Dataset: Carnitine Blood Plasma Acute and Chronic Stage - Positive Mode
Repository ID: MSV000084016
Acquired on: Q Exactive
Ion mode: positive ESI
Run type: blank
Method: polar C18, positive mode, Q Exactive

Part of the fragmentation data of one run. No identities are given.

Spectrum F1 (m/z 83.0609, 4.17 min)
83.061 / 100; 69.894 / 29; 55.055 / 24; 69.890 / 21; 55.083 / 6

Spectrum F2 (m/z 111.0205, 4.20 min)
88.005 / 100; 97.010 / 62; 87.004 / 4; 56.965 / 3; 106.015 / 3

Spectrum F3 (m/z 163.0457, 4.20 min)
140.030 / 100; 139.982 / 90; 116.966 / 50; 163.046 / 49; 80.946 / 32; 105.034 / 15; 98.956 / 9; 122.019 / 7; 138.034 / 7

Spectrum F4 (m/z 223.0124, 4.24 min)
176.980 / 100; 199.996 / 76; 73.029 / 12; 194.991 / 12; 181.986 / 8; 158.970 / 7; 89.060 / 5; 174.985 / 4; 223.012 / 4

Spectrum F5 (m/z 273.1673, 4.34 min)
273.166 / 100; 60.081 / 8; 208.955 / 3; 155.974 / 2; 255.174 / 2; 187.056 / 2; 60.056 / 1; 84.013 / 1; 140.952 / 1; 59.903 / 1

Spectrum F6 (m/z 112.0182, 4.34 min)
89.002 / 100; 98.008 / 52; 88.005 / 6; 84.081 / 5; 79.997 / 4; 107.013 / 4; 70.066 / 3; 97.010 / 3

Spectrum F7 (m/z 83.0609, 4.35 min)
83.061 / 100; 55.055 / 20; 71.212 / 9; 72.210 / 5; 79.223 / 5; 66.690 / 5

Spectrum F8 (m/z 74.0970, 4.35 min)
74.097 / 100; 57.071 / 14; 56.050 / 6; 57.034 / 2

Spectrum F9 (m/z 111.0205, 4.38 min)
88.005 / 100; 97.010 / 54; 78.999 / 5; 106.015 / 5; 87.004 / 3

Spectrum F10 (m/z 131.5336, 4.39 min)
122.019 / 100; 99.004 / 52; 97.008 / 14; 86.097 / 6; 78.998 / 5; 80.993 / 5; 60.987 / 3; 104.009 / 3

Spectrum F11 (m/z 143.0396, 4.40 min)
120.024 / 100; 97.008 / 38; 138.034 / 21; 78.998 / 17; 102.013 / 15; 60.987 / 6; 97.065 / 6; 143.040 / 5; 118.968 / 5; 55.055 / 4; 83.049 / 4; 97.102 / 3

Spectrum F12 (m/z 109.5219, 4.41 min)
87.004 / 100; 96.010 / 12; 77.999 / 11; 72.938 / 4; 86.007 / 4

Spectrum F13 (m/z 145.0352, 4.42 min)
122.019 / 100; 121.966 / 14; 145.035 / 10; 97.008 / 10; 78.998 / 6; 60.987 / 5; 62.930 / 5; 104.009 / 4; 140.030 / 3

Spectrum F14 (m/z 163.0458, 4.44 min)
140.030 / 100; 139.982 / 69; 163.046 / 50; 116.966 / 36; 80.946 / 22; 105.034 / 12; 138.034 / 8; 98.956 / 8; 122.019 / 7

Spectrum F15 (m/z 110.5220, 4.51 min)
88.005 / 100; 87.004 / 55; 97.010 / 51; 77.999 / 7; 96.010 / 6; 78.999 / 4

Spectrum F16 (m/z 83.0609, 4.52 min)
83.061 / 100; 70.225 / 26; 55.055 / 19; 77.640 / 5

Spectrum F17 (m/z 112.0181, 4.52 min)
89.002 / 100; 98.008 / 59; 88.005 / 5; 84.081 / 4; 79.997 / 4; 112.018 / 4; 107.013 / 3

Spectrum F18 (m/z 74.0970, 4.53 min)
74.097 / 100; 57.071 / 16; 56.050 / 6; 57.034 / 3

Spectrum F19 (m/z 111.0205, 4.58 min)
88.005 / 100; 97.010 / 59; 78.999 / 5

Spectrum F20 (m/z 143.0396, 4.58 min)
120.024 / 100; 97.008 / 35; 138.034 / 22; 78.998 / 13; 102.013 / 12; 118.968 / 8; 143.040 / 8; 60.987 / 6; 97.065 / 5; 55.055 / 4

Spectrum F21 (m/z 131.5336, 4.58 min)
122.019 / 100; 99.004 / 52; 97.008 / 13; 86.097 / 7; 78.998 / 5; 104.009 / 5; 80.993 / 4; 87.045 / 3

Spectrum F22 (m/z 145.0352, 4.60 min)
122.019 / 100; 121.966 / 16; 145.035 / 11; 97.008 / 9; 78.998 / 6; 62.930 / 6; 60.987 / 4; 104.009 / 4; 140.030 / 3

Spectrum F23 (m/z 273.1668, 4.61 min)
273.167 / 100; 208.955 / 13; 155.975 / 4; 249.957 / 3; 190.944 / 3; 137.963 / 3; 142.093 / 2; 238.950 / 2; 255.173 / 2; 268.805 / 2; 93.070 / 2; 67.936 / 2

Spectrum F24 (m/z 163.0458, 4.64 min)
140.030 / 100; 139.982 / 66; 163.046 / 55; 116.966 / 34; 80.946 / 21; 105.034 / 12; 138.034 / 7; 122.019 / 7; 98.956 / 7; 107.086 / 3

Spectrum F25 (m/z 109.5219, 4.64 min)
87.004 / 100; 96.010 / 14; 77.999 / 11; 72.938 / 4; 86.007 / 3

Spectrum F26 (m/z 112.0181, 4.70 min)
89.002 / 100; 98.008 / 57; 88.005 / 5; 79.997 / 4; 84.081 / 4; 112.018 / 3

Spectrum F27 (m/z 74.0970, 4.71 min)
74.097 / 100; 57.071 / 16; 56.050 / 5; 57.034 / 2

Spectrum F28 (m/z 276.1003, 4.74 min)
175.001 / 100; 168.991 / 90; 253.084 / 72; 276.100 / 70; 184.985 / 54; 234.952 / 41; 156.990 / 19; 170.970 / 17; 58.961 / 17; 257.967 / 15; 229.932 / 15; 184.930 / 13; 192.007 / 8; 99.987 / 8; 193.012 / 7; 252.945 / 7; 117.997 / 6; 211.983 / 6; 84.960 / 6; 56.966 / 5; 208.882 / 5; 176.980 / 5; 66.969 / 4; 270.741 / 4; 57.071 / 4; 229.996 / 4; 159.838 / 3

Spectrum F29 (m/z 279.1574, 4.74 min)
149.023 / 100; 279.157 / 41; 57.071 / 15; 80.948 / 8; 70.927 / 5; 233.069 / 5; 223.132 / 5; 81.070 / 5; 55.935 / 4; 219.056 / 4; 93.070 / 4; 69.070 / 3; 121.028 / 3; 119.001 / 3; 95.086 / 3; 255.881 / 3

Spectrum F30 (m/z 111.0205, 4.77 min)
88.005 / 100; 97.010 / 59; 79.000 / 4; 111.020 / 3

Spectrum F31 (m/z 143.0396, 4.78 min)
120.024 / 100; 97.008 / 33; 138.034 / 20; 78.997 / 14; 102.013 / 13; 118.968 / 9; 143.040 / 7; 60.987 / 6; 55.055 / 5; 97.065 / 5; 119.968 / 3; 83.050 / 3

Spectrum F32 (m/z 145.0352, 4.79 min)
122.019 / 100; 121.966 / 16; 145.035 / 11; 97.008 / 9; 78.998 / 6; 62.930 / 6; 60.987 / 4; 104.009 / 4; 140.030 / 3

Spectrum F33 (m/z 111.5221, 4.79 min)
88.005 / 100; 97.010 / 54; 89.002 / 54; 98.008 / 33; 78.999 / 4; 106.015 / 4

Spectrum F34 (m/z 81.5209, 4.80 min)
79.055 / 100; 56.966 / 37; 53.039 / 21; 54.035 / 11

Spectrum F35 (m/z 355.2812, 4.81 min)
355.281 / 100; 308.900 / 17; 218.868 / 17; 331.916 / 5; 220.883 / 2; 204.888 / 2; 276.874 / 2; 51.941 / 2; 296.294 / 1; 281.181 / 1; 236.879 / 1; 57.070 / 1; 332.215 / 1; 153.831 / 1; 129.008 / 1; 257.296 / 1; 65.999 / 1

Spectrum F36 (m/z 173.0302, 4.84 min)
122.019 / 100; 150.014 / 98; 132.004 / 41; 99.004 / 30; 173.030 / 14; 145.035 / 9; 104.009 / 5; 80.993 / 4; 149.941 / 4; 97.008 / 3; 90.904 / 3

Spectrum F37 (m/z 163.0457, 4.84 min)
140.030 / 100; 163.046 / 54; 139.982 / 52; 116.966 / 27; 105.034 / 23; 80.946 / 18; 122.019 / 8; 138.034 / 7; 98.956 / 5; 145.065 / 4; 117.070 / 4

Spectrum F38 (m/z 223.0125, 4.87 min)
176.980 / 100; 199.997 / 78; 194.991 / 13; 73.029 / 12; 181.986 / 9; 158.970 / 7; 89.060 / 5; 223.013 / 4; 174.985 / 4

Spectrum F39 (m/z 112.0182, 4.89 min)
89.002 / 100; 98.008 / 56; 88.005 / 6; 107.013 / 4; 79.997 / 3; 112.018 / 3

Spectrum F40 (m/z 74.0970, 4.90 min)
74.097 / 100; 57.071 / 16; 56.050 / 6; 57.034 / 3
